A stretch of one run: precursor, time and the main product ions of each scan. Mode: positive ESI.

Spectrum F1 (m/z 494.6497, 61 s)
90.9738 121
148.9376 99
158.9653 242
174.0105 81
179.0917 83
190.9747 75
219.0251 75
226.9518 999
242.2855 252
243.2883 185
270.3156 421
271.1223 83
289.8981 75
320.8440 83
335.1527 79
351.0214 83
356.9043 109
362.9286 173
363.0177 97
379.1882 77
389.2425 75
393.3003 81
430.9170 117
449.1841 79
452.4839 230
453.4879 109
454.7678 113
457.1130 103
479.3275 91
488.8726 89
491.2275 89
491.3201 87
492.3483 79
492.5553 171

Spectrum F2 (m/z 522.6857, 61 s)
135.0501 472
199.8356 691
220.9345 384
226.9575 768
228.9588 461
241.8434 593
253.8840 395
266.9286 625
270.3158 999
282.3224 417
293.2651 439
297.2928 417
308.7534 625
317.9033 461
323.1576 384
338.3769 417
387.0669 428
400.8852 494
442.3073 439
453.8814 395
455.3068 406
456.8280 384
488.8182 406
489.7997 549
498.5131 395
507.2585 395
510.9443 461
522.6868 483

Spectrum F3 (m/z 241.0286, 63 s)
95.0442 54
104.9580 58
113.0650 86
116.9678 69
133.0872 70
134.9807 64
137.0576 80
138.9298 72
150.9965 66
162.9735 999
163.9755 142
164.9700 97
165.9638 54
175.0829 84
178.9749 67
180.9836 524
182.9856 52
188.1175 72
199.0656 60
203.0153 75
205.1984 57
215.9967 66
216.0318 54
239.1588 69

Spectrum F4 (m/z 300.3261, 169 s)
101.9535 247
123.0784 306
133.0630 247
139.0036 265
140.1434 999
144.0143 288
147.0410 306
147.0797 247
151.1200 311
166.0471 394
171.1223 294
176.0493 259
180.9886 265
191.0807 317
199.9806 259
202.0937 294
204.0047 276
209.1572 447
220.0931 323
221.0469 265
225.0424 323
235.1658 564
238.9761 335
239.2314 306
244.2213 270
254.2412 259
255.0890 265
257.1588 282
259.0458 259
259.1473 335
263.7297 623
264.2263 259
269.0544 259
282.1006 265
283.1074 276
291.7700 294

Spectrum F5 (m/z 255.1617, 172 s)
113.0613 630
136.9907 643
138.0197 725
155.0014 630
155.0559 657
167.0815 575
171.0970 657
177.0560 725
179.0712 588
179.1156 739
185.1095 603
187.0719 643
188.0341 767
190.1680 712
194.0593 616
195.1335 575
196.9632 630
197.9732 657
199.0469 657
204.0438 999
208.0624 630
213.0979 616
213.9294 712
214.0500 685
214.1273 712
215.0637 643
221.0720 725
223.0581 794
224.0577 780
224.2007 643
235.1246 739
236.9597 603
244.2174 630
246.0086 643
252.9539 575
253.1065 794

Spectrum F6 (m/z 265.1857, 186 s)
95.0965 89
101.0107 91
119.0840 132
132.0860 79
133.0666 81
133.1033 83
142.0761 86
144.0896 91
145.1017 150
147.0426 155
147.0857 101
165.0577 78
181.1211 81
182.0649 86
187.1500 91
188.0573 91
188.1121 89
190.8949 79
191.0214 89
199.1134 84
202.0610 89
204.9762 81
205.0421 102
207.0753 83
209.0787 81
211.0656 88
220.9818 107
224.9600 81
227.1379 84
228.0925 97
235.1601 155
241.9919 150
249.1570 94
249.1884 81
263.1240 999
263.1613 167

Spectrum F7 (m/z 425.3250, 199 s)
98.0919 286
133.0682 243
136.9778 281
137.0593 238
146.1093 329
165.0875 227
179.0855 243
193.0775 373
199.0478 313
205.0834 308
215.1134 292
215.9810 243
219.0859 254
223.0174 254
223.0679 227
224.1360 227
237.1097 448
237.1495 243
263.1570 232
275.1920 243
279.1565 643
287.1590 232
294.1775 351
296.1568 238
298.0877 248
320.1960 238
323.1811 864
325.1908 265
337.1319 254
341.1111 275
365.0887 238
367.2170 221
379.2097 999
390.2383 232
391.1861 259
423.2358 329

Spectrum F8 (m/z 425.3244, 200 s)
111.0445 275
121.0630 259
135.0124 340
151.0446 259
179.1071 259
180.9809 248
196.0275 281
202.9972 248
219.1364 254
223.0671 259
223.1361 265
229.1096 383
243.1340 313
243.1558 259
279.1528 308
280.1186 346
280.1552 416
293.1732 302
294.1920 281
295.1473 302
307.0897 275
307.1873 270
308.1541 329
309.3042 286
323.1806 540
324.1816 292
327.1310 292
347.1841 340
351.1610 292
371.1392 313
379.2066 999
380.2128 626
387.2134 405
406.1868 259
407.2455 270
423.2085 356

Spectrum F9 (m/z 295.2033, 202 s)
98.0740 230
109.0626 221
116.0598 244
131.0877 225
138.9665 216
139.0204 305
142.0799 272
150.9467 239
160.1316 999
161.0954 216
161.1357 225
183.1206 239
187.0399 235
189.1083 244
193.1203 244
200.7861 235
203.1331 253
205.0432 230
211.0825 235
215.1079 221
219.1014 239
220.0142 267
223.1121 221
229.1966 221
231.0847 235
233.1248 263
238.1828 249
243.1214 277
256.2561 277
263.1259 802
271.8942 267
277.1743 662
290.1164 267
293.1382 418
293.1720 591
293.2443 291

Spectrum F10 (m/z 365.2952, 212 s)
134.9793 253
145.0975 263
163.0680 236
171.1151 247
181.0970 231
189.7783 295
195.0081 247
195.1003 231
207.0982 317
217.1249 253
218.0461 279
219.1375 263
247.1318 999
248.0656 263
259.1360 226
261.1449 408
262.0460 226
272.2178 285
273.0655 269
280.9735 247
281.2003 242
305.2219 236
306.0950 236
307.1123 333
309.1486 236
319.1422 231
325.1744 258
330.1591 247
331.1925 688
332.1830 263
347.1215 236
349.1188 247
351.1926 247
363.1336 285
363.1693 285
363.1990 269

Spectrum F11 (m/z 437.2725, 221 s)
131.0848 518
141.0896 604
151.0095 678
179.0737 764
191.1431 493
201.1378 654
202.0814 543
203.1406 580
212.1574 530
225.0471 629
232.9293 543
235.0904 506
247.1295 481
253.0101 666
269.0852 580
272.9077 493
295.0602 506
308.1907 567
312.1223 530
321.2039 567
327.1328 493
330.1772 493
352.0582 493
357.1425 555
361.1054 506
368.1113 518
403.2385 506
404.2220 543
404.7302 666
413.2405 567
417.2269 629
417.9051 641
420.6919 481
422.2768 543
435.1941 999
435.2779 851

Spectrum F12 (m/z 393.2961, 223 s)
110.0293 214
120.0910 243
133.0422 235
136.0796 218
162.9639 235
171.1048 231
172.0848 210
172.1370 281
179.0711 227
191.0700 667
207.0984 218
209.1138 311
221.1138 336
233.1147 214
235.1310 604
238.1388 248
241.1203 214
245.1147 617
248.1367 235
249.1452 999
250.1510 857
271.1684 223
286.1063 210
289.1816 348
300.1437 231
306.1761 638
311.0828 214
319.1973 285
339.2301 214
347.1798 726
359.2138 319
365.1664 210
375.2119 227
390.2524 214
391.1350 332
391.2061 839

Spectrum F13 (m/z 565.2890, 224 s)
113.0573 350
165.0762 436
177.1325 392
189.0197 321
213.0444 343
218.0166 335
229.0554 357
235.0658 328
260.9615 335
262.0619 328
274.1250 350
284.9125 335
287.1705 457
288.9198 321
305.0826 328
306.0530 335
319.0623 350
325.1419 328
351.1103 671
364.7137 436
373.0636 350
400.6652 357
417.7706 328
426.1903 407
427.1195 621
445.1337 535
467.1034 364
468.1315 364
519.6779 600
537.7627 364
547.1763 728
548.1802 999
563.1730 564
563.2858 328
563.3419 335
565.2918 450

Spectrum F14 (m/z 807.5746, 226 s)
124.0845 35
137.0537 37
172.0480 44
210.1247 35
218.0342 35
220.0986 40
230.0200 37
235.1328 42
237.1508 47
258.0382 44
275.0646 45
291.1425 35
306.1753 42
319.0854 39
322.0779 35
344.0917 43
355.1671 41
391.2055 69
391.2394 54
391.7777 36
393.2248 189
393.3152 45
394.2287 56
414.1062 45
417.2867 51
418.8367 38
437.1923 999
438.1953 345
439.2009 110
439.2590 35
453.1643 60
505.2377 35
545.1240 35
551.3388 35
675.0266 43
795.0437 42

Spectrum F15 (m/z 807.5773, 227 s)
92.0049 31
141.0921 30
161.0948 25
189.0884 26
189.9457 29
203.1011 34
205.0909 25
207.1018 25
219.1348 25
245.1182 28
247.0648 29
257.0425 28
259.9664 25
278.9363 29
289.0623 29
306.1858 25
324.0526 24
389.2306 29
390.2244 25
391.1328 30
391.2163 38
392.2039 27
393.2216 270
397.2203 30
415.2131 35
431.1716 27
437.1927 999
438.1967 378
439.2010 40
440.2115 46
453.1675 50
454.1621 29
477.0469 28
511.6588 24
543.1061 25
642.2322 25

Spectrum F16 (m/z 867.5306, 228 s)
127.0098 22
134.0701 21
153.0877 22
154.0938 23
183.0766 24
299.1210 21
368.1650 22
431.0146 22
437.1925 145
438.1986 29
453.1671 999
454.1685 257
455.1656 62
456.1649 35
537.0809 21
587.1680 39
770.9436 23
865.4459 23

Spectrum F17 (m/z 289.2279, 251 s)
105.0657 457
117.0641 542
127.0531 553
128.9847 489
131.0870 819
141.0703 436
154.9901 659
155.0868 468
159.1198 595
161.0907 415
162.9700 436
166.9977 436
175.1059 595
177.0835 404
192.1828 404
196.1419 468
209.1151 584
213.1366 574
213.9740 436
215.1223 425
223.0858 500
227.1429 446
227.1729 404
235.0401 425
237.0699 478
237.1833 563
240.9797 415
243.1870 691
246.9310 574
249.1932 425
250.0455 436
254.0731 393
263.2021 659
274.1896 436
287.2131 446
287.3076 999

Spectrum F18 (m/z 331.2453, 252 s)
119.1183 519
129.0639 392
131.0836 402
149.1338 588
153.0888 431
156.0946 411
165.0827 451
171.0097 460
173.1291 402
175.1140 558
176.0842 548
177.0920 392
198.0640 431
199.0257 500
201.1337 500
203.0628 460
203.1005 646
212.9713 421
214.9183 411
219.0950 999
229.0754 431
233.1194 421
235.0952 411
244.1431 783
245.1441 402
247.1282 558
248.1051 470
249.1122 431
251.0912 392
257.1176 402
269.1003 402
281.2458 402
299.1919 460
307.1391 509
329.1711 960
329.2090 411

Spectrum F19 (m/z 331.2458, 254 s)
87.9031 156
94.9527 163
101.0603 179
121.0961 153
135.0519 182
135.1190 150
147.0370 153
149.0974 297
177.0890 179
177.1075 255
187.0704 144
187.1547 172
193.0860 160
197.1326 169
203.1031 635
204.0734 147
204.1103 144
211.1429 147
226.0977 144
230.0793 172
233.1163 163
234.9732 201
235.1293 156
244.0956 144
244.1437 999
249.1027 176
251.2046 176
253.1544 287
264.1587 163
269.1206 179
285.1473 217
296.9829 147
299.2056 176
323.2122 147
329.1672 437
329.2308 223

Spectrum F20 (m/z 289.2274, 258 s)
55.9135 153
58.0841 182
105.0699 277
117.0732 296
119.0902 244
129.0662 156
140.1065 153
141.0701 303
144.0887 153
145.0701 159
145.1005 231
146.1216 189
148.0836 159
148.9711 176
154.0727 166
155.1093 153
157.0968 238
163.0566 169
173.1344 169
174.1359 156
175.1122 413
175.1436 231
183.1193 224
195.1363 241
201.1243 277
209.0493 156
219.1382 159
236.1307 153
237.1620 208
238.1653 176
240.1407 163
255.1743 999
264.0974 153
273.1829 573
273.2172 208
289.2249 387

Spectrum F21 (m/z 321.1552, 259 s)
47.9111 121
91.0727 140
103.0564 145
107.0822 121
107.9488 145
122.1032 118
135.1202 162
163.0006 132
175.1113 159
180.0803 148
210.9031 132
211.0591 134
213.1268 154
215.0700 197
217.1447 129
225.1593 118
227.1491 143
245.1491 137
245.8912 123
249.1436 220
257.0889 143
263.1701 154
269.0612 118
273.1485 132
274.2163 129
275.2019 335
285.1231 999
286.1251 280
287.1179 181
306.1461 143
314.1634 181
318.6654 137
319.0669 129
319.1531 126
319.1842 134
319.2228 261

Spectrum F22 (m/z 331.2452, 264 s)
120.0802 277
121.0633 241
129.0730 241
135.0543 295
138.9975 265
147.0805 247
158.0922 283
159.0769 247
167.0365 295
181.1179 277
184.1321 289
187.1059 379
197.0741 259
203.0969 433
204.1125 999
205.0818 403
205.1168 403
213.1369 373
215.1810 265
225.0698 295
231.1037 247
233.1169 451
233.1499 271
237.1101 283
244.1444 283
245.1142 656
246.1240 271
251.9783 343
253.1071 253
256.1678 253
261.1663 265
285.1498 421
289.1828 500
290.2089 506
315.1640 277
329.1683 253

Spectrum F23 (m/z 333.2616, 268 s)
95.0826 111
105.0331 117
105.0698 254
122.0284 201
129.0684 162
131.0858 239
135.1143 135
141.0953 130
144.9956 122
151.8602 111
155.0816 117
164.0797 148
169.1025 127
172.1225 154
173.0929 329
174.0964 122
177.1313 111
178.9712 111
185.1160 127
193.1219 143
204.1103 114
205.0845 469
215.1428 225
232.1027 125
245.1140 999
246.1171 220
249.0398 135
250.0236 125
257.1680 122
259.0962 122
267.1779 114
288.9491 167
289.1385 130
293.0629 133
313.1695 114
331.1875 604

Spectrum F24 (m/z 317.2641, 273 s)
111.0426 83
129.0775 85
143.0853 113
147.0756 77
156.9883 79
165.0571 77
177.2267 77
201.1252 92
205.0837 96
205.9023 79
211.1082 79
232.1240 96
233.1224 85
237.1498 77
240.8811 106
249.1153 79
250.1275 106
255.8907 88
255.9671 104
261.1726 102
266.9016 75
268.2458 96
269.0579 88
271.1376 90
273.1826 90
275.1967 83
276.2033 81
280.1024 96
289.8089 85
293.3049 88
299.1982 999
300.2036 154
300.3666 85
301.1809 100
315.1611 81
315.2229 165

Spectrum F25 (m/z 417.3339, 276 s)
135.1144 203
147.0780 226
162.8178 212
173.1344 212
177.1261 177
187.0351 217
194.0883 460
247.1233 186
276.1638 172
283.1331 172
289.1446 212
290.1472 212
310.8641 226
315.1633 354
317.2129 999
322.7918 208
329.1538 181
331.1458 177
333.1734 177
335.0205 172
337.1664 181
337.2458 203
339.1831 314
351.1817 398
351.2253 199
352.1880 217
354.2409 172
356.1901 203
368.7329 199
375.1521 208
377.0590 181
377.1865 190
384.2289 221
385.2045 239
401.2291 172
403.2417 248

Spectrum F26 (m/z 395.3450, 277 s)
137.1061 51
157.1017 46
162.0824 59
169.0184 65
173.1239 45
173.1527 56
187.1276 59
194.1271 49
198.1201 64
213.0788 50
223.1292 43
241.1222 55
259.2053 68
271.1181 50
277.9787 48
279.1676 56
293.1279 49
297.2026 51
299.1977 61
309.1860 44
315.1588 48
317.2081 999
318.2097 125
319.1167 45
319.2106 75
320.2302 44
321.0960 44
333.1730 69
336.1359 53
339.2767 51
359.1487 48
359.2164 197
360.2242 85
379.2218 54
391.9546 51
393.2615 281

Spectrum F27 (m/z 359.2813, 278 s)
91.0518 470
109.0908 359
139.0536 376
171.0773 444
173.0086 410
179.0670 384
186.0398 470
191.1582 572
202.1649 333
209.1210 393
227.1040 384
231.1337 529
233.1467 444
240.0880 367
244.2588 401
257.0505 376
257.0760 359
259.1314 393
273.0740 401
275.1868 384
277.2193 401
279.0477 384
293.1140 572
299.1848 341
302.1623 401
305.1997 401
315.1868 341
320.1480 436
328.2697 376
336.0881 393
339.1283 444
340.1611 350
342.1375 589
354.2107 436
357.1988 999
357.2418 427

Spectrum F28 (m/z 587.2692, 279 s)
93.0751 233
106.0691 251
129.0679 239
147.1257 282
173.1310 270
197.0480 227
202.0567 386
205.1171 239
213.1098 300
235.1522 276
244.1087 263
257.2187 263
263.8182 239
276.2155 257
277.0825 239
279.1198 349
291.1643 282
291.1957 472
315.1750 288
317.2130 251
318.2102 245
319.2219 294
331.1879 288
374.0689 263
378.1902 325
400.9976 257
410.1455 251
434.6502 319
440.2517 263
483.8999 257
488.2647 239
495.2272 251
513.3178 270
570.4394 282
585.1500 999
585.3836 361

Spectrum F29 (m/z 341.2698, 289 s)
99.0417 291
129.0700 297
137.1473 238
139.0740 285
147.0434 226
153.0559 297
159.1211 297
168.0941 262
185.1340 339
188.0940 226
197.1315 238
199.0666 280
202.0846 256
209.1314 280
216.0035 291
242.0826 363
242.1445 238
247.0799 244
265.1833 232
268.0163 321
270.9199 232
271.1328 232
276.2315 309
285.0208 309
292.8979 268
297.1459 250
301.2276 303
305.2433 339
307.1234 369
311.0693 280
316.1184 280
320.0788 309
323.1989 999
327.2846 285
329.0797 434
339.1880 648

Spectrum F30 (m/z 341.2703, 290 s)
85.9419 117
95.0530 115
117.0744 141
119.0829 134
146.0991 136
150.1553 110
161.0521 103
164.1092 108
165.0536 117
193.1265 105
197.0953 127
211.0638 129
216.0767 127
218.1789 105
218.8200 112
229.0877 160
232.0807 112
235.2038 112
237.0229 110
237.0842 115
242.1596 103
252.1221 105
252.1979 103
261.0844 124
262.9879 108
265.2061 103
269.1185 124
270.7170 117
277.1863 127
291.1469 141
294.2002 117
301.1174 191
320.1287 112
323.1969 999
331.1512 122
339.1754 139

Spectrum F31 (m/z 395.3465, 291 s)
102.0423 97
144.0764 102
165.0894 109
221.1603 91
223.0935 93
224.1441 91
229.0079 93
229.0741 100
231.1356 104
234.0517 104
235.1273 999
239.1598 91
245.0201 102
249.1831 109
255.0657 93
259.1205 93
278.0534 104
279.1234 215
280.1343 97
285.0880 125
288.1737 106
289.1845 95
291.1248 111
309.2402 143
323.1976 100
327.2281 91
333.2655 138
341.2200 93
349.1737 102
349.2014 122
352.0329 104
357.1618 120
375.1313 93
392.3621 97
393.2217 294
393.2624 362

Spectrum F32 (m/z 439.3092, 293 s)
95.0860 356
165.0563 286
167.1050 317
179.0822 279
183.1119 279
213.0341 294
231.0903 271
245.1186 356
251.1753 403
265.1414 271
283.1664 395
285.0344 380
301.2209 372
311.1362 449
314.1794 310
318.0602 519
325.1645 271
336.0647 356
336.1336 294
341.2036 999
341.2642 333
342.2206 317
343.2213 426
354.1379 286
357.1661 341
358.2348 356
363.1472 279
389.1528 271
395.1774 333
401.1566 302
419.3025 294
420.2116 286
422.9815 271
424.3330 333
425.2311 279
437.1881 279

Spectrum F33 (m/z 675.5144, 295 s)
145.1005 61
218.0791 73
241.0869 75
249.0827 75
257.0781 85
281.1778 61
301.2141 66
311.1643 88
313.1470 72
329.1846 81
339.1587 190
339.1892 106
341.1730 66
342.2226 106
343.1534 73
345.1716 67
350.1863 61
351.2384 64
357.1723 395
358.0654 75
358.1772 165
359.2178 88
361.1595 75
363.1881 999
364.1916 221
364.8442 66
367.1891 79
475.2547 63
546.3114 88
567.1742 72
601.3659 63
618.4856 66
651.9920 63
655.3394 64
659.3862 102
672.3153 66

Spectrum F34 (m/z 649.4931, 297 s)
119.0896 68
123.1206 61
158.1065 60
175.0053 58
198.1332 75
207.0936 111
208.1069 81
225.0742 57
229.0778 68
249.0778 56
271.0939 55
282.1497 61
292.1837 68
311.1540 58
313.1789 55
315.1919 116
323.1986 96
333.0443 56
333.2011 199
334.2037 169
335.2071 124
337.1763 68
339.1908 87
341.2071 999
342.2137 262
343.2140 143
351.1737 71
358.1844 61
363.1834 109
363.1956 103
364.1872 76
393.2189 62
457.2795 56
504.1984 71
508.2364 60
519.1858 62

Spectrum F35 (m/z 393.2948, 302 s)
124.0472 360
136.0821 414
147.1230 432
164.9309 432
176.0753 342
191.0471 486
205.0825 351
205.1195 342
208.9817 369
213.0658 450
221.0980 486
229.0650 378
233.0846 351
234.0838 342
235.1283 999
236.1322 684
261.1357 369
262.9329 441
267.0919 351
269.1020 369
275.2237 360
276.1686 468
285.1920 477
288.0722 648
303.1922 396
310.1855 486
315.2008 756
333.1999 576
335.2223 351
345.0381 414
349.1677 477
354.0851 450
355.1546 459
357.2108 468
359.2165 387
359.2478 360

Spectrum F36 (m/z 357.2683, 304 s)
95.0802 50
96.0859 50
117.0722 67
121.0604 55
152.0827 56
153.0530 79
185.1337 49
190.0883 49
201.0959 52
214.1350 62
226.0935 75
229.1205 102
229.1584 51
230.1258 82
234.0396 49
240.1824 52
242.1538 54
248.1006 49
255.1826 55
270.1601 103
270.2163 60
271.1568 72
281.1534 52
281.1874 57
283.1608 86
299.1610 108
304.1285 59
310.1555 60
311.1613 999
312.1644 405
315.1265 60
334.0833 63
339.1593 50
339.1881 226
355.1916 113
355.6671 50

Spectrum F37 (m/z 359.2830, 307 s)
133.1022 468
137.0961 415
150.0603 451
151.0735 424
170.9933 380
175.1131 433
186.0287 380
207.0307 415
207.0965 389
214.1420 424
216.1207 451
217.1222 380
227.1810 389
229.1255 760
230.1275 557
247.0270 459
252.9380 407
259.1271 389
271.1233 742
275.2076 451
280.1844 999
285.0378 433
285.1386 415
294.1117 389
295.1568 380
297.1847 380
305.7896 433
311.0625 433
311.1595 707
312.1092 424
317.1525 380
339.1089 468
339.1910 398
340.1971 380
357.1554 486
357.2014 937

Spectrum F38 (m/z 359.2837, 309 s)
107.0469 261
107.0819 244
110.9731 255
121.0695 250
155.1037 244
163.0153 239
163.0356 255
177.1343 261
178.0641 255
184.1665 294
185.1317 444
194.0903 283
203.1018 278
230.1253 999
231.1357 322
233.1156 272
233.1460 255
241.0780 289
271.1259 566
276.1627 250
277.1291 289
287.1901 316
288.9349 489
289.0159 244
297.1912 272
303.1688 255
303.2277 272
310.9928 283
311.1664 999
313.7639 272
320.9380 278
327.1846 250
328.0886 328
339.1655 389
345.1425 266
357.1960 955

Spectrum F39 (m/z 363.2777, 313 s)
109.0617 70
124.0124 74
128.0216 98
145.1023 68
150.1056 77
156.0920 67
158.9664 73
179.0350 76
184.1427 71
203.0626 73
205.1434 74
207.1124 80
223.0562 74
225.2758 71
239.0532 71
251.0786 70
258.1042 84
289.1588 74
291.1483 68
291.9671 68
293.0697 67
293.2809 76
293.9321 67
294.0958 83
297.1823 91
302.8959 71
306.1633 68
307.2051 77
320.0732 77
325.0870 81
337.2015 68
343.2461 90
360.2182 93
361.1787 185
361.1904 171
361.2352 999

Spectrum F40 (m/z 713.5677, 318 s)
199.0255 772
203.0626 651
205.0408 651
213.1599 636
226.9690 651
242.2788 621
244.0629 590
246.1281 848
251.1196 606
275.0899 606
317.1715 772
333.9321 954
335.0930 712
335.1950 954
337.1979 681
341.1370 651
343.1392 697
352.9049 636
357.1375 621
359.2124 833
362.1750 697
363.2095 999
376.2108 651
379.1927 606
386.2787 636
387.1356 651
409.2407 681
411.6917 848
444.2030 787
455.2114 757
598.8093 697
600.8512 818
624.2464 712
635.3967 606
694.7457 742
711.2845 697

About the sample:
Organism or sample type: Cyanobacteria
Mass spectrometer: maXis
Preparation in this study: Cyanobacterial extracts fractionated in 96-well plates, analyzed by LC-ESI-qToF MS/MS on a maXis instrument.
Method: LC-ESI-qToF MS/MS, maXis
Data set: Cyanobacteria
